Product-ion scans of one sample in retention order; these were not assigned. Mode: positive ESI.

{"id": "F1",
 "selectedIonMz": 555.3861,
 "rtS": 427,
 "x": [539.1625,538.2097,537.2245,536.3369,536.1213,511.2186,510.1958,496.3019,320.0843,303.0944],
 "intensity": [46,54,46,57,93,77,42,100,48,82]}

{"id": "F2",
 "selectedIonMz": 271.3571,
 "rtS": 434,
 "x": [254.0715,253.3064,252.1157,248.9284,227.1070,222.0601,209.0848,193.2093,182.9927,143.0866],
 "intensity": [100,53,66,62,60,100,48,39,71,87]}

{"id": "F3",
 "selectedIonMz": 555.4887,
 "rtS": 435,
 "x": [538.2162,537.1620,536.2410,527.7072,511.3176,506.2054,497.2818,496.3835,493.1629,381.1074],
 "intensity": [75,70,100,31,76,36,44,75,36,28]}

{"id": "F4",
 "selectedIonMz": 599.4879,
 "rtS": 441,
 "x": [594.1823,582.1487,581.1743,562.1281,556.2627,555.2509,554.1447,535.2443,534.9293,437.2336],
 "intensity": [33,35,54,32,33,100,37,30,29,33]}

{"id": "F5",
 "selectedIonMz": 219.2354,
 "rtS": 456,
 "x": [215.8362,201.1574,175.8029,172.9680,170.8587,163.0196,160.9948,159.0480,149.0533,143.1694],
 "intensity": [23,100,15,17,15,21,27,23,13,13]}

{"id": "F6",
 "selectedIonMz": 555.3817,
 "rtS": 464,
 "x": [539.0822,538.2100,537.1689,536.2367,523.1281,520.2378,514.1812,511.1885,496.3713,496.1999],
 "intensity": [64,100,75,62,42,34,48,90,51,79]}

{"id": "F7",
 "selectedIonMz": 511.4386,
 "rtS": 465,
 "x": [494.2661,493.1790,492.1485,467.2094,464.1336,452.1786,451.1770,450.1372,436.1585,395.1455],
 "intensity": [63,72,59,100,45,26,33,26,52,25]}

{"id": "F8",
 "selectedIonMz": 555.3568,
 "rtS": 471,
 "x": [540.6473,538.1360,537.2707,536.1504,521.2676,511.1554,493.2304,492.8362,490.8750,472.2028],
 "intensity": [55,100,61,59,42,93,42,54,75,55]}

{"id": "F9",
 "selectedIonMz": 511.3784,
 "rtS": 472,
 "x": [494.2163,493.0901,492.2206,467.2047,435.2135,423.2419,422.2289,259.0768,243.0888,199.0295],
 "intensity": [74,58,46,50,32,45,32,30,100,29]}

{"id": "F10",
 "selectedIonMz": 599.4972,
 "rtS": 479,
 "x": [589.1467,582.1873,581.1671,580.5729,580.2280,576.1377,564.2053,556.2499,555.2230,439.2128],
 "intensity": [32,37,81,30,100,39,34,44,62,32]}

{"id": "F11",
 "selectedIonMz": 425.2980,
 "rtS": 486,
 "x": [407.1552,389.2227,372.1630,371.1925,360.1502,359.1342,330.1514,329.1492,305.1340,263.1764],
 "intensity": [30,16,9,34,17,100,11,47,41,11]}

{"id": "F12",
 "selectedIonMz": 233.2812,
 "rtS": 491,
 "x": [218.0553,205.0483,172.0846,133.0216],
 "intensity": [100,3,21,22]}

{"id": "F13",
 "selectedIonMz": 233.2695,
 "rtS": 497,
 "x": [229.8350,218.0708,217.0533,202.9611,185.1154,123.1139,115.0851],
 "intensity": [6,100,16,14,15,3,3]}

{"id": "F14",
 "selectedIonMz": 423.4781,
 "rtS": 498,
 "x": [403.2042,397.2924,382.1305,369.1428,359.0607,352.1009,351.0702,295.1028,277.1408,223.1179],
 "intensity": [26,29,24,100,23,29,92,59,23,23]}

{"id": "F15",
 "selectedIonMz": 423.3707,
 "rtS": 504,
 "x": [406.2978,406.0935,405.2502,403.2120,388.2648,387.2381,369.1345,359.0704,284.1151,267.0900],
 "intensity": [14,25,100,14,17,53,15,23,16,13]}

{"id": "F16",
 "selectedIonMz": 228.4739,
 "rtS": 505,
 "x": [226.0535,210.1468,209.0727,191.2093,187.9897,184.1159,171.0824,143.1152,141.9263,135.0625],
 "intensity": [16,19,41,12,25,29,17,15,14,100]}

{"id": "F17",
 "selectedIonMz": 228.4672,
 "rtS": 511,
 "x": [226.1785,209.0448,208.0222,204.7719,186.9204,185.0785,171.1177,159.1008,149.1155,127.1156],
 "intensity": [69,97,42,54,58,61,63,100,68,55]}

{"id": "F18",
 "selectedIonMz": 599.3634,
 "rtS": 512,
 "x": [597.0911,583.1731,582.2200,581.2390,580.1973,579.2841,555.1459,537.1946,493.2599,301.1071],
 "intensity": [37,36,35,100,48,37,49,38,35,36]}

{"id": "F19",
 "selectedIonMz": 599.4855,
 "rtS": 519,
 "x": [583.3035,582.3842,581.1323,580.2631,573.3007,567.2672,555.1963,537.0695,526.1686,346.0551],
 "intensity": [9,100,13,15,7,9,21,8,7,8]}

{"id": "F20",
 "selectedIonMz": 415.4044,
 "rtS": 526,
 "x": [397.1798,300.0974,295.2038,295.0254,276.9916,258.7964,247.0196,133.0864,127.0565,119.0881],
 "intensity": [16,5,11,19,14,5,18,28,6,100]}

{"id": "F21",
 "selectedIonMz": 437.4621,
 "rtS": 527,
 "x": [421.2198,419.2464,402.2253,364.7410,312.1117,304.0383,303.0961,237.1880,226.9907,201.1731],
 "intensity": [20,72,11,18,14,14,100,14,15,13]}

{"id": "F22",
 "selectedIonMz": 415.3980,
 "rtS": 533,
 "x": [397.1235,395.2597,321.0216,295.0331,286.2114,279.0941,277.0701,166.1102,133.0504,119.0858],
 "intensity": [28,10,10,37,9,12,11,51,29,100]}

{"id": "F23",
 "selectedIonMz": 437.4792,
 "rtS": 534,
 "x": [421.2300,419.9424,419.2414,418.2302,403.3029,303.0610,283.1191,267.1634,265.1369,173.1080],
 "intensity": [100,17,49,16,17,31,17,68,28,14]}

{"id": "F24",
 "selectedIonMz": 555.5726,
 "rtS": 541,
 "x": [539.1719,538.2012,536.3151,519.2699,511.2561,493.1555,367.2351,317.0543,249.1156,232.0226],
 "intensity": [52,87,100,33,94,83,29,32,35,44]}

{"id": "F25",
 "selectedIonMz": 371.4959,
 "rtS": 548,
 "x": [355.0610,353.1222,352.2411,347.7082,339.0108,325.2118,269.2727,268.2523,246.0784,245.0859],
 "intensity": [8,10,23,7,6,7,8,100,7,6]}

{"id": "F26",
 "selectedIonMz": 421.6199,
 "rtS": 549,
 "x": [404.1856,403.2307,394.2097,393.2404,385.2008,379.1999,284.0981,283.1058,265.1119,237.0918],
 "intensity": [7,15,23,83,6,7,30,100,6,5]}

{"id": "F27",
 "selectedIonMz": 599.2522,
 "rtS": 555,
 "x": [590.1130,582.3292,581.1987,580.2118,579.2509,555.2760,553.2887,319.1429,302.1460,301.1014],
 "intensity": [8,13,37,34,45,18,12,22,13,100]}

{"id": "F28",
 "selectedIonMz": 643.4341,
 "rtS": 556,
 "x": [633.9854,627.3461,626.4056,625.4408,625.1544,624.5483,624.3048,599.2396,585.2343,405.1058],
 "intensity": [27,53,57,59,55,36,80,100,26,27]}

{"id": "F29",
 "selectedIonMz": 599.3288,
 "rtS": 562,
 "x": [583.3330,582.3119,581.3048,580.3329,572.3803,564.3517,555.2704,537.2170,423.1444,289.2015],
 "intensity": [37,31,82,100,25,39,37,31,24,21]}

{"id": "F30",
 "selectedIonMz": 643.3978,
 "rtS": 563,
 "x": [626.2113,625.2164,624.3596,624.1199,623.2453,600.3126,599.2494,539.2841,511.1740,338.2429],
 "intensity": [61,100,27,31,22,22,61,18,17,16]}

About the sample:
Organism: Fungi
Mass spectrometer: amaZon X
Preparation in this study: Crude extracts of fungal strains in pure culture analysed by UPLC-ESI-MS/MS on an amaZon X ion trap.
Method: UPLC-ESI-MS/MS, amaZon X
Setting: root endosphere isolate
Material: crude extract of pure fungal culture
Dataset: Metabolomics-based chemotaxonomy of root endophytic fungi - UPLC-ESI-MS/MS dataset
